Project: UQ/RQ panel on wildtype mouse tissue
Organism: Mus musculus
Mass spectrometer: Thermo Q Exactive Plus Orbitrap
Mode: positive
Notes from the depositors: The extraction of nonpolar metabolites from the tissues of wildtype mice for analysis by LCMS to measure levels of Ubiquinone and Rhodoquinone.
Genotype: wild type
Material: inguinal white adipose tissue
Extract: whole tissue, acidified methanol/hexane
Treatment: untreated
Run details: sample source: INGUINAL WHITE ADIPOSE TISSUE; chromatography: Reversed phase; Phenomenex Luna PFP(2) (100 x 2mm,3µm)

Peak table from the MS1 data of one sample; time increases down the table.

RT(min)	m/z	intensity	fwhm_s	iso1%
8.34	601.5	1.5e4	1	-
8.34	843.7	1.5e4	1	-
8.34	817.6	1.5e4	2	-
8.34	878.8	1.3e4	2	-
8.34	831.6	1.0e4	4	-
8.34	616.6	2.3e4	6	-
8.34	766.5	2.1e4	15	-
8.34	685.5	3.8e4	1	-
8.34	888.7	1.5e4	3	-
8.34	771.5	1.0e4	1	-
8.35	657.5	1.9e4	1	-
8.35	741.5	9.7e3	4	-
8.35	694.5	1.5e4	14	-
8.35	668.6	3.2e4	1	-
8.35	613.6	2.5e4	2	-
8.35	638.6	2.2e4	2	-
8.35	605.5	2.2e4	4	-
8.35	771.6	1.5e4	2	-
8.35	757.6	1.5e4	2	-
8.35	646.8	1.4e4	2	-
8.35	944.3	1.0e4	5	-
8.35	611.6	1.0e4	2	-
8.35	714.7	9.3e3	1	-
8.35	698.7	8.8e3	4	-
8.35	943.7	2.8e4	2	-
8.35	901.7	2.4e4	12	-
8.35	773.6	2.1e4	3	-
8.35	877.7	1.7e4	3	-
8.35	601.5	1.7e4	1	-
8.35	844.7	9.8e3	3	-
8.36	628.5	2.1e4	2	-
8.36	903.8	2.0e4	8	-
8.36	695.5	2.0e4	12	-
8.36	780.6	1.0e4	15	-
8.36	668.6	3.4e4	1	-
8.36	966.7	1.1e4	6	-
8.36	771.6	1.0e4	1	-
8.36	878.8	1.5e4	3	-
8.37	696.5	1.5e4	5	-
8.37	824.6	1.0e4	26	-
8.37	686.4	2.3e4	6	-
8.37	662.7	1.0e4	4	-
8.37	638.6	1.9e4	1	-
8.38	943.7	2.6e4	1	-
8.38	843.7	2.1e4	2	-
8.38	858.7	2.0e4	7	-
8.38	675.5	1.8e4	25	-
8.38	757.6	1.7e4	1	-
8.38	877.7	1.7e4	2	-
8.38	817.6	1.5e4	3	-
8.38	611.6	1.3e4	1	-
8.38	815.6	1.3e4	3	-
8.38	646.8	1.2e4	1	-
8.38	631.6	1.2e4	6	-
8.38	851.7	1.1e4	1	58
8.38	794.6	9.6e3	3	-
8.38	689.5	1.2e4	21	-
8.38	743.5	1.2e4	3	-
8.39	628.5	2.3e4	3	-
8.39	943.7	3.0e4	2	-
8.39	696.7	2.7e4	17	-
8.39	773.6	2.2e4	2	-
8.39	888.7	2.1e4	3	-
8.39	829.6	1.9e4	5	-
8.39	659.5	1.2e4	2	-
8.39	610.6	2.2e4	1	-
8.39	657.5	1.6e4	1	-
8.39	771.6	1.3e4	2	-
8.39	646.8	1.0e4	1	-
8.39	668.6	3.2e4	1	-
8.39	781.6	1.3e4	1	-
8.40	757.6	1.3e4	2	-
8.40	641.6	9.1e3	2	-
8.40	652.4	1.3e4	11	-
8.40	656.5	1.3e4	2	-
8.40	973.7	9.7e3	15	-
8.40	958.7	9.3e3	1	-
8.40	771.6	1.3e4	2	-
8.40	880.8	1.0e4	2	-
8.40	763.5	8.8e3	21	-
8.40	857.7	3.6e4	3	-
8.40	903.7	1.9e4	2	-
8.40	877.7	1.8e4	3	69
8.40	659.5	1.7e4	2	-
8.40	874.8	1.6e4	3	-
8.40	774.6	1.6e4	9	-
8.40	674.5	1.5e4	12	-
8.40	873.7	1.3e4	5	-
8.40	817.5	1.3e4	3	-
8.40	862.8	1.1e4	6	-
8.40	804.6	1.1e4	5	-
8.40	698.8	8.7e3	2	-
8.41	657.5	1.7e4	1	-
8.41	646.7	1.0e4	1	-
8.41	643.5	8.6e3	9	-
8.41	766.5	2.1e4	1	-
8.41	661.5	1.3e4	5	-
8.41	852.6	8.8e3	3	-
8.42	770.6	1.1e4	2	-
8.42	638.6	2.1e4	3	51
8.42	657.5	1.6e4	1	-
8.42	668.6	3.3e4	3	-
8.42	628.5	2.3e4	2	-
8.42	610.6	2.2e4	2	45
8.42	757.6	1.9e4	2	-
8.42	716.6	1.8e4	50	-
8.42	731.5	1.5e4	8	-
8.42	966.7	1.2e4	8	-
8.42	781.6	1.1e4	13	-
8.43	681.5	3.2e4	12	-
8.43	645.5	2.6e4	13	-
8.43	845.6	1.6e4	2	-
8.43	730.6	1.4e4	9	-
8.43	977.7	9.7e3	9	-
8.43	703.5	1.2e4	7	-
8.43	652.5	1.2e4	1	-
8.43	714.7	1.0e4	3	-
8.43	972.7	1.0e4	2	-
8.43	699.4	9.7e3	13	-
8.43	960.7	9.1e3	11	-
8.43	774.6	1.5e4	1	-
8.43	805.6	1.1e4	3	-
8.43	958.7	9.1e3	2	-
8.43	857.7	2.9e4	1	-
8.43	769.6	1.6e4	9	-
8.43	771.5	1.1e4	1	-
8.43	656.5	9.2e3	1	-
8.43	682.8	8.6e3	2	-
8.43	876.7	8.6e3	1	-
8.44	658.5	2.1e4	12	63
8.44	657.5	1.9e4	1	-
8.44	758.6	1.3e4	8	-
8.44	844.7	1.2e4	4	-
8.44	643.5	9.9e3	8	-
8.44	766.5	2.2e4	11	-
8.44	833.6	1.4e4	5	-
8.44	854.7	8.7e3	5	-
8.44	610.6	2.0e4	1	-
8.45	743.5	9.8e3	3	-
8.45	638.6	2.2e4	3	-
8.45	613.6	2.0e4	1	-
8.45	757.6	1.4e4	2	-
8.45	659.5	1.4e4	1	-
8.45	877.7	1.4e4	1	-
8.45	662.7	1.1e4	3	-
8.46	628.5	2.2e4	1	-
8.46	829.6	1.1e4	1	-
8.46	843.7	1.5e4	2	-
8.46	601.5	1.2e4	1	48
8.46	657.5	1.7e4	1	-
8.46	771.6	1.4e4	2	-
8.46	741.5	9.7e3	10	-
8.46	852.7	9.4e3	5	-
8.47	857.7	3.2e4	4	-
8.47	943.7	2.7e4	3	-
8.47	773.6	1.6e4	1	-
8.47	795.6	1.3e4	7	-
8.47	659.5	1.3e4	1	-
8.47	873.7	1.1e4	2	-
8.47	818.6	9.4e3	2	-
8.47	714.5	8.7e3	4	-
8.47	829.6	1.5e4	2	-
8.47	888.7	1.5e4	5	-
8.47	757.6	1.6e4	1	-
8.47	874.8	1.4e4	4	-
8.48	610.7	1.7e4	1	-
8.48	600.6	1.5e4	2	-
8.48	668.6	3.2e4	2	-
8.48	659.5	1.5e4	1	-
8.48	790.6	1.1e4	16	-
8.48	787.6	2.5e4	19	-
8.48	628.5	2.3e4	2	-
8.48	610.6	2.3e4	4	-
8.48	773.6	2.1e4	2	-
8.48	661.5	1.3e4	3	-
8.49	822.6	9.7e3	6	-
8.49	848.6	8.7e3	11	-
8.49	903.8	1.9e4	4	-
8.49	743.5	1.0e4	3	-
8.49	943.7	2.8e4	2	-
8.49	613.6	2.5e4	1	45
8.49	877.7	2.2e4	3	-
8.49	688.5	2.1e4	17	-
8.49	638.6	2.0e4	1	-
8.49	843.7	2.0e4	2	-
8.49	771.6	1.6e4	2	72
8.49	851.7	1.2e4	2	-
8.49	817.6	1.2e4	2	-
8.49	975.7	1.0e4	6	-
8.50	730.6	1.3e4	4	-
8.50	656.5	1.1e4	1	-
8.50	873.7	8.7e3	1	-
8.50	757.6	1.7e4	1	-
8.50	774.6	1.5e4	8	-
8.50	698.7	9.1e3	2	-
8.50	773.6	1.7e4	1	-
8.50	829.6	1.5e4	3	-
8.50	888.7	1.5e4	2	-
8.50	873.7	9.7e3	3	-
8.50	668.6	2.9e4	1	-
